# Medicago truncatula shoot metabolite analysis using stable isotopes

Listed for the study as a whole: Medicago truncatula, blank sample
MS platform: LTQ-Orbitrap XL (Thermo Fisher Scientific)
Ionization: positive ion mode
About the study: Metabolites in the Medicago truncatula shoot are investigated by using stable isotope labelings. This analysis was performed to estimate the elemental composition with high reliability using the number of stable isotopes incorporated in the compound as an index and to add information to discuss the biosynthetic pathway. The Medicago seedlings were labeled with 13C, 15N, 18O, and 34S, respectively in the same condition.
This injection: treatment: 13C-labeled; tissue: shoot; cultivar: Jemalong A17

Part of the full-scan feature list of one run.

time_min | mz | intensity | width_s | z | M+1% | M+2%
5.88 | 678.333 | 5.5e5 | 8 | 2 | 60 | -
5.88 | 119.044 | 4.9e5 | 11 | - | - | -
5.88 | 608.292 | 3.6e5 | 8 | 2 | 92 | -
5.88 | 675.322 | 3.6e5 | 8 | 2 | 66 | -
5.88 | 902.435 | 3.5e5 | 10 | 3 | 129 | -
5.88 | 950.466 | 3.4e5 | 8 | - | - | -
5.88 | 680.340 | 3.3e5 | 8 | - | - | -
5.88 | 403.188 | 3.1e5 | 10 | - | - | -
5.88 | 993.147 | 3.0e5 | 6 | 3 | 119 | -
5.88 | 811.891 | 3.0e5 | 8 | - | - | -
5.88 | 810.386 | 3.0e5 | 10 | 2 | 59 | -
5.88 | 544.774 | 2.8e5 | 10 | - | - | -
5.88 | 200.177 | 2.8e5 | 14 | - | - | -
5.88 | 1036.495 | 2.8e5 | 6 | 1 | 94 | -
5.88 | 811.054 | 2.7e5 | 7 | 3 | 228 | -
5.88 | 674.319 | 2.7e5 | 8 | - | - | -
5.88 | 946.955 | 2.6e5 | 7 | - | - | -
5.88 | 607.289 | 2.3e5 | 7 | 2 | 120 | -
5.88 | 877.918 | 2.3e5 | 7 | 2 | 141 | -
5.88 | 1013.984 | 2.1e5 | 6 | 2 | 100 | -
5.88 | 1036.830 | 2.1e5 | 6 | 3 | 105 | -
5.88 | 944.447 | 2.0e5 | 7 | - | - | -
5.88 | 577.412 | 2.0e5 | 10 | - | - | -
5.88 | 899.759 | 1.9e5 | 6 | - | - | -
5.88 | 182.132 | 1.9e5 | 10 | - | - | -
5.88 | 188.622 | 1.9e5 | 19 | - | - | -
5.88 | 188.636 | 1.8e5 | 19 | - | - | -
5.88 | 766.703 | 1.8e5 | 7 | - | - | -
5.88 | 855.408 | 1.7e5 | 6 | 3 | 145 | -
5.88 | 188.640 | 1.6e5 | 20 | - | - | -
5.88 | 767.372 | 1.6e5 | 7 | - | - | -
5.88 | 188.614 | 1.6e5 | 21 | - | - | -
5.88 | 577.380 | 1.5e5 | 9 | - | - | -
5.88 | 577.365 | 1.4e5 | 21 | - | - | -
5.88 | 577.342 | 1.3e5 | 14 | - | - | -
5.88 | 577.258 | 1.3e5 | 18 | - | - | -
5.90 | 676.326 | 5.0e5 | 8 | 2 | 80 | -
5.90 | 677.831 | 3.7e5 | 8 | - | - | -
5.90 | 1038.168 | 3.1e5 | 6 | - | - | -
5.90 | 538.252 | 2.8e5 | 8 | 2 | 63 | -
